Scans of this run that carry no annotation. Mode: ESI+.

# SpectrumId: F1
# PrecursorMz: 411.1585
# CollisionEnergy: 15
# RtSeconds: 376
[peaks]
113.977[27]
121.065[28]
135.081[36]
135.117[25]
143.088[26]
147.116[80]
148.118[22]
149.054[23]
149.132[31]
159.076[21]
161.999[26]
166.028[30]
181.065[22]
190.132[21]
192.994[22]
195.102[25]
199.109[47]
201.160[21]
210.144[22]
212.156[22]
235.129[999]
236.040[25]
236.125[34]
236.131[84]
237.132[56]
237.144[120]
239.160[54]
239.176[28]
253.097[23]
274.142[26]
299.136[28]
303.008[37]
328.124[26]
337.248[25]
364.221[34]
397.251[30]

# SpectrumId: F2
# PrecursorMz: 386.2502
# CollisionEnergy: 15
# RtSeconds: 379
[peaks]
105.068[573]
119.085[426]
134.036[586]
138.068[759]
145.101[999]
147.116[426]
163.009[519]
177.073[440]
183.114[599]
185.132[759]
187.149[573]
189.127[586]
195.110[440]
200.074[493]
209.082[999]
210.150[759]
211.130[719]
211.146[440]
212.115[453]
227.141[460]
231.177[759]
236.154[559]
249.186[919]
252.044[626]
252.976[493]
253.190[533]
257.083[533]
279.137[453]
279.176[546]
288.067[440]
289.071[440]
310.137[866]
331.077[586]
341.177[773]
372.168[480]
386.255[626]

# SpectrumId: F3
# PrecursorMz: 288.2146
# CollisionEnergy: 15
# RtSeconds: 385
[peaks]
115.054[999]
134.105[35]
135.115[51]
137.058[51]
142.077[55]
143.048[329]
144.053[82]
145.097[40]
145.103[85]
153.124[39]
157.098[46]
159.041[64]
163.006[39]
169.106[37]
171.045[224]
171.117[49]
172.059[38]
173.058[131]
175.145[43]
185.063[66]
190.876[55]
201.052[753]
202.055[45]
203.070[101]
203.087[42]
203.184[80]
206.979[51]
207.068[55]
208.107[39]
230.118[45]
243.206[47]
251.114[42]
257.135[53]
257.872[43]
269.149[47]
271.207[41]

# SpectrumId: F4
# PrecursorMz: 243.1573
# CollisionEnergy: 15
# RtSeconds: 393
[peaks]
105.066[357]
106.017[392]
107.073[357]
107.084[446]
108.090[589]
111.011[714]
116.012[464]
117.068[410]
119.083[368]
121.098[375]
122.066[410]
129.068[767]
133.064[696]
133.100[518]
134.060[357]
134.973[446]
135.080[410]
135.118[463]
136.121[624]
141.069[874]
142.075[428]
143.004[477]
145.063[585]
148.087[500]
149.096[642]
153.070[357]
155.089[586]
156.961[500]
169.104[999]
170.100[425]
173.131[928]
184.993[624]
185.129[714]
185.978[375]
201.064[587]
216.783[375]

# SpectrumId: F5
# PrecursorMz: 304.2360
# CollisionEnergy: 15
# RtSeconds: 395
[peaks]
103.052[102]
105.068[76]
107.072[60]
116.878[53]
122.096[999]
123.040[96]
125.025[51]
129.067[62]
129.114[83]
130.081[56]
145.105[86]
161.056[53]
164.107[69]
165.092[55]
166.045[49]
167.137[54]
169.054[53]
171.116[56]
173.988[48]
178.076[60]
179.072[53]
180.105[51]
181.052[56]
182.118[383]
182.155[58]
188.082[92]
192.050[76]
198.132[56]
218.034[48]
227.182[55]
242.007[48]
247.055[53]
247.176[92]
270.223[65]
289.190[49]
304.232[68]

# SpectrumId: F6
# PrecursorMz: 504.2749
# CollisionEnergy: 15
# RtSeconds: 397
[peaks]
123.008[26]
130.965[20]
141.016[22]
141.126[23]
157.067[35]
162.110[22]
173.095[19]
175.039[22]
195.063[22]
199.073[21]
218.052[21]
227.071[24]
236.044[20]
261.060[21]
269.173[80]
273.110[26]
313.150[20]
313.214[25]
314.181[29]
320.137[20]
321.140[29]
323.831[41]
328.186[33]
328.243[52]
329.191[27]
330.170[27]
331.146[47]
331.228[21]
369.155[25]
391.177[19]
397.098[19]
445.207[59]
468.235[31]
486.259[26]
489.166[20]
504.276[999]

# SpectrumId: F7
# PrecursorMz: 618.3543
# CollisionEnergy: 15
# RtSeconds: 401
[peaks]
226.065[17]
244.078[35]
321.742[6]
498.316[30]
499.317[17]
585.481[5]
618.355[999]

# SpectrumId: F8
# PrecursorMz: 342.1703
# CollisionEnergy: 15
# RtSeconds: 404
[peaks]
109.912[34]
110.990[27]
123.995[35]
125.006[49]
129.001[111]
129.079[28]
141.072[24]
144.104[46]
153.071[24]
155.089[55]
157.086[26]
170.209[31]
171.202[32]
173.153[22]
181.067[999]
182.068[79]
182.072[78]
183.072[34]
193.882[32]
199.077[513]
200.080[79]
201.076[30]
203.038[22]
209.961[26]
218.066[23]
233.228[24]
259.328[27]
260.808[21]
262.072[31]
262.801[27]
283.075[26]
283.091[60]
283.097[78]
299.977[23]
303.130[26]
342.172[153]

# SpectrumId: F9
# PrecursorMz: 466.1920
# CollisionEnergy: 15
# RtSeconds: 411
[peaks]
109.063[180]
123.085[203]
134.104[256]
151.073[633]
155.087[203]
166.095[203]
168.925[337]
174.131[168]
190.878[174]
192.111[209]
210.959[197]
219.962[192]
219.968[342]
247.941[424]
251.825[255]
258.919[168]
275.845[215]
286.122[226]
290.174[250]
291.115[999]
291.151[500]
291.187[314]
293.126[343]
293.162[293]
293.169[451]
293.192[202]
293.207[698]
321.735[360]
369.243[208]
395.258[186]
406.177[427]
407.928[203]
409.296[186]
443.945[244]
448.229[418]
466.190[465]

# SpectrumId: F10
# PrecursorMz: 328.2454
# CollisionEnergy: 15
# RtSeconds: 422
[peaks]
105.072[239]
110.105[186]
110.974[179]
116.934[306]
127.970[164]
142.941[171]
154.059[164]
165.069[261]
170.071[179]
172.117[201]
175.110[215]
183.065[246]
195.116[276]
196.038[209]
197.051[253]
198.057[157]
200.150[179]
208.093[291]
213.102[276]
216.044[216]
217.118[194]
221.140[157]
228.009[261]
228.084[157]
234.984[283]
235.111[231]
245.124[201]
247.299[186]
248.805[194]
251.139[224]
260.065[239]
265.248[216]
269.171[625]
269.980[194]
276.227[171]
328.245[999]

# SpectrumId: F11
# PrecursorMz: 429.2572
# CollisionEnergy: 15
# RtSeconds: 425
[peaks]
105.069[56]
119.086[50]
145.098[52]
147.113[33]
157.098[41]
160.037[43]
161.130[52]
168.183[113]
193.052[86]
200.011[39]
211.144[46]
214.108[35]
214.134[38]
233.195[38]
235.141[64]
241.189[41]
248.127[46]
254.829[46]
256.211[43]
267.035[64]
295.207[33]
298.349[67]
311.194[49]
311.925[122]
312.192[49]
314.767[43]
316.803[64]
332.201[37]
339.263[37]
344.135[56]
349.405[43]
367.277[42]
402.312[41]
411.176[49]
414.296[45]
429.256[999]

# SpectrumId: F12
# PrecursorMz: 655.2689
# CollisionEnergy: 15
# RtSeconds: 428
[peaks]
126.968[120]
178.963[99]
178.973[99]
190.168[136]
217.194[115]
241.070[94]
274.091[146]
284.202[99]
290.094[105]
313.171[125]
323.153[167]
341.796[115]
359.192[141]
398.039[136]
399.195[146]
411.280[105]
411.290[194]
413.241[105]
432.244[152]
447.230[157]
459.334[178]
460.124[225]
478.287[110]
489.132[94]
517.206[94]
523.218[110]
525.835[110]
549.219[99]
551.721[120]
562.284[115]
568.562[94]
598.141[99]
611.147[131]
613.201[94]
629.616[152]
655.268[999]

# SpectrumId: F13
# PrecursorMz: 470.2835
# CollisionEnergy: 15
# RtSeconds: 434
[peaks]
229.274[5]
395.251[10]
452.273[14]
470.283[999]

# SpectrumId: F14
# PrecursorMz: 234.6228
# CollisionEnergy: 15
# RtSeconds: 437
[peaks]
109.004[327]
109.099[560]
121.100[444]
132.902[650]
134.888[397]
135.080[794]
135.117[350]
137.092[999]
137.097[391]
138.064[444]
145.008[794]
145.064[700]
149.907[444]
156.956[374]
179.914[514]
193.940[350]
196.138[490]
205.068[327]
206.097[607]
218.155[397]

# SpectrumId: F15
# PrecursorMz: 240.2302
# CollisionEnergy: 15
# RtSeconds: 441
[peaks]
102.111[66]
106.032[71]
115.054[73]
115.134[58]
118.132[151]
119.984[81]
121.119[58]
124.888[71]
142.869[129]
145.103[81]
147.891[58]
147.965[63]
152.017[61]
167.982[76]
168.888[63]
174.859[66]
176.969[101]
178.094[111]
181.091[98]
183.116[211]
185.154[66]
187.083[101]
196.095[61]
196.218[58]
198.133[58]
198.904[98]
207.220[66]
210.202[91]
211.902[98]
227.865[73]
233.893[76]
234.167[83]
236.840[78]
237.002[63]
237.110[81]
240.229[999]

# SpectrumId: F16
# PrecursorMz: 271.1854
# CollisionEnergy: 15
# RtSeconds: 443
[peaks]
121.101[307]
128.062[188]
129.070[265]
131.084[154]
132.081[137]
133.099[188]
138.053[196]
146.920[128]
147.060[154]
150.917[418]
150.946[128]
161.134[350]
171.111[120]
185.093[168]
187.112[213]
189.113[359]
194.061[128]
197.095[171]
207.116[120]
215.139[282]
233.062[143]
246.088[230]
255.207[341]
256.166[239]
271.186[999]

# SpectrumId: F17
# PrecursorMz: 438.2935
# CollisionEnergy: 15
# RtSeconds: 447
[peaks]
119.087[190]
133.101[250]
141.050[464]
141.067[226]
143.082[178]
156.043[274]
168.059[274]
183.063[250]
185.130[476]
191.074[190]
195.028[202]
196.055[238]
203.176[392]
207.102[178]
214.915[226]
217.155[214]
219.174[178]
222.148[488]
235.148[250]
242.947[392]
244.004[333]
267.957[226]
277.958[262]
289.250[226]
291.120[190]
314.172[190]
320.265[238]
327.148[202]
332.207[369]
360.290[226]
397.259[252]
397.267[582]
398.117[262]
398.275[238]
398.709[250]
438.295[999]

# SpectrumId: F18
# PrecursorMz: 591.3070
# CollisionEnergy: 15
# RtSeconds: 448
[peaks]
140.069[999]
153.127[849]
156.084[283]
236.042[566]
245.187[528]
265.029[735]
275.132[471]
291.330[358]
300.083[377]
310.066[622]
316.165[339]
320.798[283]
321.170[773]
334.948[283]
343.166[377]
344.790[509]
365.326[679]
377.186[434]
399.140[283]
404.891[358]
411.139[339]
414.251[490]
415.178[528]
433.210[302]
443.200[509]
444.809[358]
450.434[679]
454.254[733]
469.871[302]
472.686[358]
474.651[471]
511.301[320]
534.982[811]
537.306[377]
566.858[302]
570.235[302]

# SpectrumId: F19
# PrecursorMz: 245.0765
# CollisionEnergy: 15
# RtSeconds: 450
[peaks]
124.089[657]
128.061[815]
132.079[447]
134.058[605]
145.031[999]
146.060[439]
147.069[394]
159.071[524]
160.880[447]
167.034[789]
173.103[421]
185.132[579]
187.028[524]
197.178[579]
201.074[447]
203.130[552]
228.076[447]

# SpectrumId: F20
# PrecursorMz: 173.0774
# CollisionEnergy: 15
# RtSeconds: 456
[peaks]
103.053[565]
104.997[326]
129.069[326]
130.066[739]
144.079[890]
159.101[999]

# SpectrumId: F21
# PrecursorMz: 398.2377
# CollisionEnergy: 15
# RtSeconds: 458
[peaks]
382.206[6]
398.238[999]

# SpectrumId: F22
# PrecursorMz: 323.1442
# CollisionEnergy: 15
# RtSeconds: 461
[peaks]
118.921[203]
124.006[248]
128.835[323]
128.952[165]
134.867[195]
146.054[173]
152.194[158]
163.064[188]
168.790[248]
178.979[165]
179.192[338]
183.115[173]
187.965[218]
194.828[225]
195.848[188]
201.024[743]
203.136[346]
210.999[285]
214.799[173]
222.864[210]
232.948[263]
250.717[240]
255.210[496]
256.224[218]
279.109[188]
288.113[173]
288.947[255]
292.085[173]
299.008[368]
302.322[195]
305.274[270]
305.287[210]
309.162[165]
312.198[173]
321.052[195]
323.144[999]

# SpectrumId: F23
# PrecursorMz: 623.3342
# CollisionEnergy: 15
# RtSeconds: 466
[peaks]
105.068[161]
112.940[130]
116.984[124]
148.020[206]
160.119[141]
181.069[179]
197.884[172]
200.862[127]
204.779[182]
216.024[158]
217.072[155]
255.207[999]
266.312[127]
273.219[271]
304.232[130]
317.101[134]
320.840[168]
345.303[144]
354.271[124]
362.198[155]
363.062[199]
363.883[151]
369.410[137]
383.070[134]
389.176[172]
409.020[172]
412.841[134]
417.045[130]
440.751[137]
449.254[149]
464.652[127]
482.014[130]
518.044[137]
525.773[158]
562.758[151]
598.708[185]

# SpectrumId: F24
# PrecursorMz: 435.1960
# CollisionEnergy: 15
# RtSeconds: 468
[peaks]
114.054[999]
120.080[577]
189.157[551]
205.124[517]
216.837[723]
232.087[758]
246.918[655]
254.966[517]
261.150[517]
283.875[827]
287.020[689]
343.811[689]
358.099[758]
358.784[723]
373.203[586]
377.150[689]
381.758[723]
418.753[758]

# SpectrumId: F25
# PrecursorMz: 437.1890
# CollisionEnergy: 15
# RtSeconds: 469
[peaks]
108.939[12]
110.926[18]
147.823[13]
156.014[13]
157.067[12]
190.005[14]
191.009[13]
219.198[18]
231.069[15]
235.094[15]
239.244[17]
249.078[16]
250.053[14]
256.965[12]
266.960[14]
288.116[21]
290.005[26]
290.705[25]
291.026[14]
314.721[17]
328.980[14]
335.092[13]
337.124[18]
348.930[14]
354.407[17]
358.057[15]
362.753[18]
366.971[12]
374.761[15]
380.724[18]
380.811[22]
418.413[15]
423.677[12]
423.888[12]
434.268[13]
437.189[999]

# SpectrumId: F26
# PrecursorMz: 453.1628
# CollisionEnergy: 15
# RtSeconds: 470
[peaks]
105.078[25]
115.114[24]
126.931[32]
144.009[38]
148.908[32]
177.018[28]
189.017[32]
191.037[32]
195.072[27]
205.034[32]
225.028[27]
228.079[40]
253.198[27]
268.262[44]
269.846[35]
276.125[40]
280.800[25]
281.146[218]
281.151[171]
281.696[35]
296.707[34]
300.024[34]
306.145[28]
330.813[27]
349.160[37]
368.142[25]
393.187[30]
402.266[40]
409.284[38]
412.750[49]
420.359[37]
422.890[37]
431.819[62]
439.353[30]
446.974[32]
453.164[999]

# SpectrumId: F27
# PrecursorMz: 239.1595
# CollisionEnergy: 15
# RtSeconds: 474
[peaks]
127.871[652]
153.123[608]
190.077[695]
199.085[999]
204.172[695]

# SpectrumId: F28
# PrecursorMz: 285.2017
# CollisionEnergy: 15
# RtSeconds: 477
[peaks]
101.910[833]
101.963[571]
102.051[442]
110.073[703]
114.057[407]
115.052[407]
121.086[629]
124.089[684]
138.863[462]
141.144[611]
142.157[647]
142.979[537]
146.923[555]
156.892[426]
157.103[629]
164.792[629]
177.082[407]
183.075[999]
194.085[500]
194.188[740]
194.231[609]
202.206[462]
205.202[833]
209.987[684]
217.931[444]
217.998[426]
231.092[426]
231.885[999]
237.965[684]
256.862[759]
257.888[555]
258.819[629]
261.894[888]
266.724[666]
269.787[796]
285.203[870]

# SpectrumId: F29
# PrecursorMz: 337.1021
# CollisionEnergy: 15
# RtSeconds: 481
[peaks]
106.935[170]
114.059[98]
120.896[80]
133.065[95]
146.023[121]
155.903[98]
161.143[66]
162.876[80]
165.064[109]
179.191[80]
189.045[75]
190.186[72]
191.947[78]
192.017[89]
195.898[69]
198.992[83]
205.897[80]
210.909[181]
220.197[115]
229.065[75]
233.155[219]
234.959[86]
249.316[115]
255.299[72]
263.951[89]
264.869[83]
269.813[80]
271.261[135]
276.065[112]
276.121[135]
288.025[95]
298.843[69]
316.861[69]
322.214[104]
331.754[69]
337.100[999]

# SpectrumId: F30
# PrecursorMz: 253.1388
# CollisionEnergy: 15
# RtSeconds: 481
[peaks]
105.072[304]
118.079[521]
119.084[521]
120.085[485]
120.089[661]
128.063[478]
130.074[456]
141.056[630]
141.091[391]
145.102[847]
155.086[956]
157.098[326]
159.115[999]
161.129[608]
169.100[326]
171.031[326]
187.144[326]
192.875[803]
196.063[413]
223.005[608]

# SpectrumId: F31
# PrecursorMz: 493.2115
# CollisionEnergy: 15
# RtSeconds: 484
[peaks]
184.074[454]
184.887[318]
222.912[568]
230.805[681]
283.242[340]
287.147[454]
337.297[659]
399.218[363]
414.318[318]
437.252[431]
439.204[999]
453.254[636]
454.278[409]

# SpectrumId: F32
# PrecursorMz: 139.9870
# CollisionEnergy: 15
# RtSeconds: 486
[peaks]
100.946[527]
101.940[829]
105.958[416]
109.855[527]
122.901[547]
125.036[777]
130.913[638]
131.862[555]
133.820[500]
133.923[416]
134.964[999]
137.161[583]

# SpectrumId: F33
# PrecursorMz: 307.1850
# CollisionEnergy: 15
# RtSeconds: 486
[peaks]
120.968[714]
145.102[880]
157.936[357]
157.961[547]
158.014[642]
169.063[999]
189.068[452]
198.143[642]
214.158[738]
215.837[428]
227.054[404]
243.095[500]
250.896[380]
252.999[450]
265.156[571]
281.257[357]
301.186[666]
307.188[928]

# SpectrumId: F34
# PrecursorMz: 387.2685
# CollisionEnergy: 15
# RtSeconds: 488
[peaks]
149.020[967]
164.015[674]
164.981[451]
165.023[516]
176.026[612]
193.017[612]
198.964[483]
206.898[570]
234.060[999]
264.864[709]
283.189[838]
286.868[774]
304.841[451]
332.677[999]
347.178[483]
347.186[612]
355.181[902]
387.269[580]

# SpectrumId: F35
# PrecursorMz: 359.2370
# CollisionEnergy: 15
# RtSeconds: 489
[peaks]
107.052[16]
123.860[15]
148.003[15]
162.948[14]
166.158[15]
167.182[17]
175.967[35]
205.173[15]
222.060[14]
226.279[33]
235.885[17]
240.256[19]
240.748[25]
247.833[25]
256.032[17]
257.814[23]
259.101[14]
259.861[15]
263.097[17]
282.200[19]
290.720[17]
292.758[30]
299.360[16]
308.870[17]
322.249[30]
323.281[23]
324.076[16]
324.205[17]
330.655[30]
331.151[16]
333.405[19]
334.942[15]
337.979[20]
351.430[18]
356.748[18]
359.238[999]

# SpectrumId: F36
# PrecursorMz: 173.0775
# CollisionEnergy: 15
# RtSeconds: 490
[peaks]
131.087[556]
139.061[999]
141.067[926]
141.985[519]
144.080[624]
145.088[815]

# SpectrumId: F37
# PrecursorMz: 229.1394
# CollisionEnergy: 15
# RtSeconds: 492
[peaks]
110.066[327]
129.067[291]
132.139[258]
149.974[362]
173.135[322]
174.125[344]
191.118[258]
226.074[999]

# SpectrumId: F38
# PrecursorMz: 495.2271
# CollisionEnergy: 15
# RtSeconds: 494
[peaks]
104.994[52]
116.015[47]
129.965[46]
135.171[53]
136.975[71]
140.065[42]
146.954[41]
165.815[71]
168.211[69]
178.942[43]
193.044[63]
200.887[41]
209.809[45]
215.139[42]
223.075[43]
230.243[43]
230.755[69]
240.840[61]
246.100[43]
246.125[54]
281.723[51]
286.275[41]
317.047[41]
319.194[102]
323.120[73]
331.751[58]
340.690[42]
387.693[47]
409.129[48]
434.069[94]
435.206[79]
453.170[53]
453.365[46]
477.217[92]
495.223[999]
495.234[740]

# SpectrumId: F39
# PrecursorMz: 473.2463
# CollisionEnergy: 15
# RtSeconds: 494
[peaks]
108.978[231]
121.847[220]
140.115[199]
144.924[178]
163.199[315]
171.969[388]
203.121[273]
208.755[241]
242.160[168]
250.163[231]
254.835[252]
273.725[199]
273.801[220]
279.856[210]
297.210[178]
323.395[325]
325.264[273]
336.733[357]
338.840[210]
342.355[168]
360.769[252]
363.933[220]
379.659[189]
382.961[430]
383.305[210]
385.156[304]
394.274[168]
399.832[210]
403.323[283]
407.676[210]
408.793[398]
415.858[262]
434.476[210]
441.232[210]
464.969[220]
473.242[999]

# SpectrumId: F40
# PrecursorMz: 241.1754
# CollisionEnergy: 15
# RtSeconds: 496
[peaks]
128.061[389]
156.090[999]
165.071[389]
175.051[583]
199.106[416]
200.202[444]
201.138[500]
207.929[694]
238.125[721]

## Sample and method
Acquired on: Waters SYNAPT G2-S
